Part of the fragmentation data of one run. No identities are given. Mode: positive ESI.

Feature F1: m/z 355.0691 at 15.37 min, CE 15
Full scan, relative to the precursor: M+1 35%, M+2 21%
112.0874 [10];
250.9672 [68];
251.9683 [16];
252.9635 [9];
266.9998 [100];
267.9982 [19];
268.0038 [14];
268.9969 [13];
324.9864 [10];
341.2743 [11]

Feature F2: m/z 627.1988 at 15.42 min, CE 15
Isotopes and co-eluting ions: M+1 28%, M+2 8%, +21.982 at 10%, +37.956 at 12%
121.0902 [30];
124.0159 [41];
162.0766 [100];
211.8380 [33];
262.9093 [31];
286.0681 [35];
319.8338 [40];
389.7941 [83];
404.0905 [51];
447.1367 [63]

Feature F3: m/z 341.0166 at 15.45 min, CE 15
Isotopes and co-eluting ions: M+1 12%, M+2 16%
183.1727 [13];
184.1145 [9];
240.2311 [100];
241.2315 [11];
249.9921 [9];
296.9193 [23];
324.9879 [84];
325.9884 [19];
326.9648 [87];
326.9947 [16]

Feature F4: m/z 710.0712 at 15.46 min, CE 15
227.2011 [32];
367.1078 [100];
511.2643 [32];
570.6722 [32];
648.9428 [52];
652.7954 [31];
671.2966 [32];
685.0114 [30];
693.1745 [44];
705.8105 [77]

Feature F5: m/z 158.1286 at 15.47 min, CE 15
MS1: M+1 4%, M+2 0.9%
115.0565 [63];
121.2045 [100]

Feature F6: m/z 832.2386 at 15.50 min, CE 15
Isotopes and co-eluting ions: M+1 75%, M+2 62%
147.0658 [18];
207.0318 [21];
221.0844 [51];
266.9987 [32];
281.0508 [78];
282.0514 [13];
341.0184 [29];
355.0695 [100];
356.0702 [32];
357.0669 [16]

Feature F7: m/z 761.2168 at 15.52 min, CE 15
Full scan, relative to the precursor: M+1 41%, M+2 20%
147.0655 [36];
207.0310 [25];
221.0853 [33];
281.0495 [100];
282.0508 [59];
283.0478 [51];
283.0556 [21];
341.0182 [33];
343.0151 [55];
416.0350 [17]

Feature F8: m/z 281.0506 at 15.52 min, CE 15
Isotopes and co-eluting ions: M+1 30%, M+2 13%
178.9649 [24];
179.0018 [26];
192.9809 [32];
203.0015 [26];
205.0160 [26];
222.9383 [24];
248.9879 [100];
250.9676 [51];
265.0174 [66];
281.0512 [46]

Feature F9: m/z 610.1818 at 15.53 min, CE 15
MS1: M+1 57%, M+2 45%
147.0660 [16];
221.0847 [55];
231.0459 [18];
266.9976 [52];
281.0513 [25];
282.0510 [14];
355.0697 [100];
356.0697 [29];
357.0731 [18];
400.9882 [18]

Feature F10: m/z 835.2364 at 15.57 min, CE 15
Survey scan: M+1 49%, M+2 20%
147.0668 [33];
221.0835 [69];
222.0853 [27];
268.0012 [27];
281.0499 [100];
282.0516 [62];
283.0470 [59];
355.0694 [95];
356.0712 [68];
357.0668 [100]

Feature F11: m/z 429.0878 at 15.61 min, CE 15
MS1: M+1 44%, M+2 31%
136.0607 [19];
147.0660 [89];
149.0453 [42];
207.0294 [23];
324.9861 [78];
326.9646 [64];
326.9850 [27];
341.0138 [100];
341.0215 [74];
342.0137 [27]

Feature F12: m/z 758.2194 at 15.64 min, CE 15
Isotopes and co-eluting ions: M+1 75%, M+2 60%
147.0657 [23];
207.0315 [23];
221.0848 [24];
281.0504 [100];
282.0524 [24];
326.9660 [16];
341.0172 [43];
342.0181 [14];
355.0696 [15];
415.0374 [14]

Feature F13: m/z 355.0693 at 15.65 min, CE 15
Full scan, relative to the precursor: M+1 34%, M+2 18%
146.9624 [23];
222.9367 [16];
250.9676 [65];
251.9674 [12];
252.9636 [7];
266.9993 [100];
267.9989 [18];
269.0002 [9];
324.9874 [13];
326.9650 [15]

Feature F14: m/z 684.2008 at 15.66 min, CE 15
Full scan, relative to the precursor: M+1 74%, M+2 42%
147.0658 [23];
207.0322 [35];
221.0844 [34];
267.0001 [18];
281.0503 [27];
341.0171 [100];
342.0170 [25];
355.0691 [34];
429.0872 [42];
430.0861 [17]

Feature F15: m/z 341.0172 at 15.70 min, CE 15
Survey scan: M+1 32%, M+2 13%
132.0612 [73];
164.0274 [35];
166.0878 [43];
240.2327 [100];
240.2474 [33];
261.1404 [38];
318.1642 [39];
324.9866 [65];
326.9628 [61];
341.0164 [39]

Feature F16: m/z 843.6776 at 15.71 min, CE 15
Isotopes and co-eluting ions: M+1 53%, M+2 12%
138.1076 [50];
494.8356 [14];
547.4661 [26];
549.4856 [9];
554.4012 [35];
575.4929 [14];
575.5078 [10];
770.3782 [10];
777.7737 [17];
843.6768 [100]

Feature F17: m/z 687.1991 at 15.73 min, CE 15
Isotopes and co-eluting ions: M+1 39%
207.0339 [61];
209.0305 [43];
221.0825 [46];
223.0834 [36];
267.0009 [56];
341.0149 [44];
342.0185 [78];
343.0139 [100];
344.0141 [47];
431.0917 [39]

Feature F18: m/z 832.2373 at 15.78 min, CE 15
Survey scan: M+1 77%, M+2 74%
147.0652 [16];
207.0328 [16];
221.0838 [43];
266.9992 [32];
281.0508 [69];
282.0507 [21];
341.0175 [24];
355.0688 [100];
356.0708 [29];
357.0647 [16]

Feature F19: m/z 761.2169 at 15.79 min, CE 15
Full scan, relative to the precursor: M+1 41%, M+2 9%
147.0655 [60];
221.0836 [55];
222.0847 [31];
281.0506 [100];
282.0482 [33];
282.0554 [45];
283.0444 [44];
283.0506 [52];
341.0193 [43];
342.0154 [39]

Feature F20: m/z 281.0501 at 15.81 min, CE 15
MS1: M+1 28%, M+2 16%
178.9642 [25];
191.0004 [45];
203.0028 [30];
248.9848 [45];
248.9897 [100];
249.9879 [44];
250.9691 [39];
265.0196 [77];
266.9995 [27];
281.0501 [36]

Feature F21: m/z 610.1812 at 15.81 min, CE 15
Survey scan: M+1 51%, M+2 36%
147.0652 [30];
221.0851 [56];
231.0425 [22];
266.9987 [97];
267.9997 [29];
281.0478 [46];
281.0536 [27];
355.0705 [100];
356.0699 [36];
400.9814 [26]

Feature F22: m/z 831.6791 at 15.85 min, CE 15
147.0662 [20];
207.0315 [18];
221.0845 [46];
266.9980 [24];
281.0505 [68];
282.0523 [19];
326.9655 [16];
341.0178 [28];
355.0695 [100];
356.0695 [34]

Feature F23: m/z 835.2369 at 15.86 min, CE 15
221.0839 [58];
281.0519 [100];
282.0492 [39];
283.0459 [46];
355.0729 [65];
356.0715 [80];
357.0652 [86];
358.0658 [35];
563.5018 [35];
577.5134 [36]

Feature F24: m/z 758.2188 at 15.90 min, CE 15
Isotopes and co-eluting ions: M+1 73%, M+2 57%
147.0658 [28];
207.0322 [17];
221.0846 [29];
281.0510 [100];
282.0486 [17];
282.0551 [14];
326.9658 [15];
341.0170 [43];
355.0698 [16];
415.0349 [15]

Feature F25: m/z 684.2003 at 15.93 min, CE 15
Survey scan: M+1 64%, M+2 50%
147.0661 [27];
207.0325 [33];
221.0848 [47];
266.9992 [38];
281.0500 [32];
341.0167 [100];
342.0168 [36];
343.0146 [20];
355.0685 [37];
429.0864 [48]

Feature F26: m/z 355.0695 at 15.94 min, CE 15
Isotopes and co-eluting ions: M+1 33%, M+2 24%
178.9642 [11];
222.9366 [10];
250.9679 [77];
251.9674 [19];
266.9992 [100];
268.0004 [15];
268.0076 [8];
268.9956 [12];
324.9903 [12];
326.9649 [12]

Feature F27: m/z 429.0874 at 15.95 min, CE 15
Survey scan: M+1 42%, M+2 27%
147.0660 [85];
149.0438 [48];
311.2933 [15];
324.9816 [39];
324.9909 [29];
326.9598 [47];
326.9716 [28];
341.0174 [100];
342.0192 [19];
343.0179 [23]

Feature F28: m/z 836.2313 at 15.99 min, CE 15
222.0851 [35];
281.0500 [63];
283.0469 [33];
355.0687 [58];
356.0684 [45];
357.0631 [39];
358.0660 [52];
537.4863 [45];
563.4985 [100];
565.5162 [99]

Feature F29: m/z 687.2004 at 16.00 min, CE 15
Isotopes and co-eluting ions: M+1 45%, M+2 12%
136.1314 [39];
207.0331 [42];
209.0323 [31];
221.0846 [44];
341.0162 [100];
342.0156 [52];
343.0163 [69];
344.0181 [39];
357.0683 [32];
431.0854 [99]

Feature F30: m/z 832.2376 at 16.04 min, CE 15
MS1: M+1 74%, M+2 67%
147.0665 [19];
207.0332 [17];
221.0847 [45];
267.0002 [19];
281.0511 [67];
282.0502 [14];
326.9651 [14];
341.0167 [21];
355.0690 [100];
356.0682 [22]

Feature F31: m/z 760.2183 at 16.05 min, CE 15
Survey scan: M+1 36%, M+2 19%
147.0654 [33];
207.0329 [19];
221.0836 [28];
281.0508 [100];
282.0513 [49];
283.0482 [41];
341.0169 [31];
342.0131 [13];
343.0131 [14];
355.0691 [19]

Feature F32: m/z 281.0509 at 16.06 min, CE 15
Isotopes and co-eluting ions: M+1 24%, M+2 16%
191.0010 [40];
197.9862 [57];
248.9840 [30];
248.9897 [100];
250.9672 [42];
250.9870 [22];
265.0204 [62];
266.0213 [27];
266.9965 [20];
281.0489 [43]

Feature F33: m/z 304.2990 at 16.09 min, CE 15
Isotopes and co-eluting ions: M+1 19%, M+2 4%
212.2370 [100];
213.2403 [16];
222.9380 [16];
248.9874 [36];
250.9671 [77];
262.1830 [22];
265.0215 [23];
266.9974 [29];
304.2952 [81];
304.3022 [39]

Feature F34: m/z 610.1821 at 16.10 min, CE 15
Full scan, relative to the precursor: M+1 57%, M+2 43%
147.0662 [31];
221.0847 [64];
266.9984 [100];
267.9989 [26];
281.0505 [70];
355.0636 [61];
355.0714 [99];
356.0703 [37];
400.9845 [26];
401.9850 [18]

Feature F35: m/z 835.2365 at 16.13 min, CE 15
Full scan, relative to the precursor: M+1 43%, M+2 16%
147.0659 [33];
221.0854 [77];
223.0813 [38];
281.0497 [91];
282.0501 [47];
283.0473 [52];
355.0679 [100];
356.0692 [93];
357.0679 [97];
358.0664 [43]

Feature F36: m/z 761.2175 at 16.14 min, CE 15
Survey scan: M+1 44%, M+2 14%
147.0663 [34];
221.0837 [30];
281.0508 [100];
282.0536 [69];
283.0485 [55];
341.0174 [34];
342.0184 [33];
343.0133 [39];
431.0851 [22];
505.1049 [25]

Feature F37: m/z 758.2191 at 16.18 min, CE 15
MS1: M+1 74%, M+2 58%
147.0660 [23];
207.0327 [22];
221.0844 [24];
281.0506 [100];
282.0520 [25];
326.9661 [15];
341.0170 [46];
342.0177 [15];
355.0692 [14];
415.0349 [14]

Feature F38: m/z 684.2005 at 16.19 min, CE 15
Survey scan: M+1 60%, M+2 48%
147.0660 [25];
207.0325 [37];
221.0844 [39];
266.9990 [25];
281.0502 [19];
341.0177 [100];
342.0175 [25];
355.0693 [36];
429.0876 [43];
430.0898 [17]

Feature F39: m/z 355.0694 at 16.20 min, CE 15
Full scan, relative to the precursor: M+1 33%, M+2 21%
222.9352 [22];
238.1616 [21];
250.9678 [84];
266.9996 [100];
268.0021 [16];
268.9726 [8];
268.9956 [16];
324.9895 [9];
326.9636 [11];
341.0145 [13]

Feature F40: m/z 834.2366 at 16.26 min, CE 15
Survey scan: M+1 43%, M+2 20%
147.0664 [36];
221.0848 [56];
266.9982 [45];
281.0502 [100];
282.0522 [54];
283.0475 [36];
355.0690 [96];
356.0706 [72];
357.0681 [73];
834.2383 [31]

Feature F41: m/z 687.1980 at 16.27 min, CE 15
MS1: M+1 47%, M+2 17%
147.0668 [50];
207.0312 [33];
221.0842 [42];
223.0807 [46];
341.0144 [43];
341.0217 [35];
342.0126 [43];
343.0158 [100];
357.0667 [36];
431.0849 [41]

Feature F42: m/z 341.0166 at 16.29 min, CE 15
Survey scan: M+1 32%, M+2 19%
115.0546 [14];
240.2274 [24];
240.2350 [87];
294.9377 [17];
296.9185 [22];
324.9865 [100];
326.9621 [63];
326.9692 [37];
327.9587 [22];
327.9663 [28]

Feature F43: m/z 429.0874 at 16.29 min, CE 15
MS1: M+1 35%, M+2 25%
147.0646 [72];
149.0447 [25];
207.0336 [19];
324.9824 [42];
324.9889 [35];
326.9619 [25];
326.9704 [31];
341.0171 [100];
342.0208 [36];
343.0128 [18]

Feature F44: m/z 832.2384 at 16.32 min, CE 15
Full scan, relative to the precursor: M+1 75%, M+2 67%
147.0652 [16];
207.0316 [17];
221.0843 [47];
266.9987 [34];
281.0510 [72];
282.0505 [19];
341.0163 [28];
355.0697 [100];
356.0699 [29];
357.0670 [17]

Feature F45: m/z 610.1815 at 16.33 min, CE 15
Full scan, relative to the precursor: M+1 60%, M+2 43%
147.0656 [34];
221.0844 [52];
266.9994 [82];
267.9971 [19];
281.0508 [54];
326.9643 [16];
355.0684 [100];
356.0700 [42];
357.0669 [18];
400.9837 [36]

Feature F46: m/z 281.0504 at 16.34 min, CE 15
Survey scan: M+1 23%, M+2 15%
190.9995 [22];
201.0452 [16];
202.0509 [35];
205.0146 [17];
222.9360 [18];
248.9884 [100];
250.9673 [39];
265.0202 [78];
266.9988 [18];
281.0539 [18]

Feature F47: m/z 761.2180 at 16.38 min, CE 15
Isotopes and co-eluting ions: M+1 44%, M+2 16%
147.0661 [35];
207.0323 [34];
221.0857 [36];
281.0499 [100];
282.0511 [63];
283.0493 [92];
284.0487 [22];
328.9637 [19];
343.0158 [54];
431.0833 [24]

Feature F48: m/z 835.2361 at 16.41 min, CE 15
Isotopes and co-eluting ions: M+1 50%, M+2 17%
221.0837 [71];
222.0861 [28];
266.9976 [37];
281.0522 [92];
282.0500 [46];
283.0510 [45];
341.0166 [29];
355.0703 [100];
356.0698 [77];
357.0670 [88]

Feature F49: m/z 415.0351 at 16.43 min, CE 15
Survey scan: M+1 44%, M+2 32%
147.0661 [10];
149.0234 [6];
326.9659 [100];
327.9602 [23];
327.9667 [21];
328.9635 [8];
344.9767 [8];
384.9502 [12];
400.9870 [11];
415.0348 [10]

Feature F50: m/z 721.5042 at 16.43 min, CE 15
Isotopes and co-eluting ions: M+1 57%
112.0458 [70];
126.0898 [62];
147.0680 [71];
221.0823 [86];
298.2749 [61];
310.3036 [62];
599.1170 [71];
701.3770 [75];
703.5667 [62];
721.4974 [100]

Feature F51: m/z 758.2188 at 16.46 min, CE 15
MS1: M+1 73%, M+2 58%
147.0659 [24];
207.0316 [20];
221.0844 [29];
281.0510 [100];
282.0511 [25];
326.9658 [17];
341.0175 [45];
342.0168 [13];
355.0681 [14];
429.0859 [15]

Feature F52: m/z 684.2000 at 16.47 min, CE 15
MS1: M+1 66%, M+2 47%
147.0658 [26];
207.0320 [31];
221.0849 [35];
266.9997 [28];
281.0500 [26];
341.0176 [100];
342.0164 [33];
343.0160 [19];
355.0689 [28];
429.0874 [48]

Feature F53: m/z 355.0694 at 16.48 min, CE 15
102.0183 [54];
222.9375 [18];
223.9390 [11];
250.9691 [83];
251.9707 [29];
266.9990 [100];
267.9999 [24];
268.9972 [15];
279.1553 [12];
324.9864 [16]

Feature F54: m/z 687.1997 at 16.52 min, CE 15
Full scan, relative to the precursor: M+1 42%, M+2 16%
147.0664 [30];
207.0331 [41];
221.0829 [39];
281.0513 [34];
341.0173 [66];
342.0162 [55];
343.0156 [100];
357.0686 [42];
430.0927 [28];
431.0862 [65]

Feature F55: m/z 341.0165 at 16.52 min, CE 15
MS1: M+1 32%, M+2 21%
240.2310 [100];
240.2365 [27];
260.0183 [18];
281.0552 [31];
324.9840 [55];
324.9935 [25];
325.9922 [26];
326.9703 [34];
327.9648 [20];
341.0172 [17]

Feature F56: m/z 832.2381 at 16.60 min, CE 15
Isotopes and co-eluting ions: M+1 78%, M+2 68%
147.0660 [19];
207.0316 [18];
221.0843 [46];
266.9985 [37];
281.0510 [71];
282.0507 [18];
326.9660 [18];
341.0169 [22];
355.0698 [100];
356.0694 [29]

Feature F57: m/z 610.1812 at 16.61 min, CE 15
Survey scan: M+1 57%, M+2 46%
147.0652 [28];
221.0837 [48];
266.9988 [73];
268.0029 [12];
281.0508 [49];
282.0500 [15];
355.0692 [100];
356.0695 [29];
357.0666 [21];
400.9846 [28]

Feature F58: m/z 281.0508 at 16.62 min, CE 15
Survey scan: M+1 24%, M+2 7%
179.0011 [25];
191.0027 [37];
202.0520 [24];
203.0539 [17];
205.0170 [33];
248.9884 [100];
250.9688 [23];
265.0188 [36];
266.9984 [23];
281.0497 [21]

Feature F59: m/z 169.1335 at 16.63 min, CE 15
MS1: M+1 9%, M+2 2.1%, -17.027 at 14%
117.0682 [18];
123.0906 [21];
131.0367 [25];
144.0835 [18];
150.0359 [14];
152.1074 [28];
155.0212 [100];
169.1336 [69]

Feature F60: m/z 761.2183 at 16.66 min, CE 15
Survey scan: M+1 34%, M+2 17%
147.0663 [47];
207.0323 [18];
221.0832 [37];
281.0508 [100];
282.0524 [63];
283.0485 [61];
284.0486 [20];
326.9663 [22];
342.0168 [37];
343.0157 [61]

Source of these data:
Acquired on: Waters SYNAPT G2-S
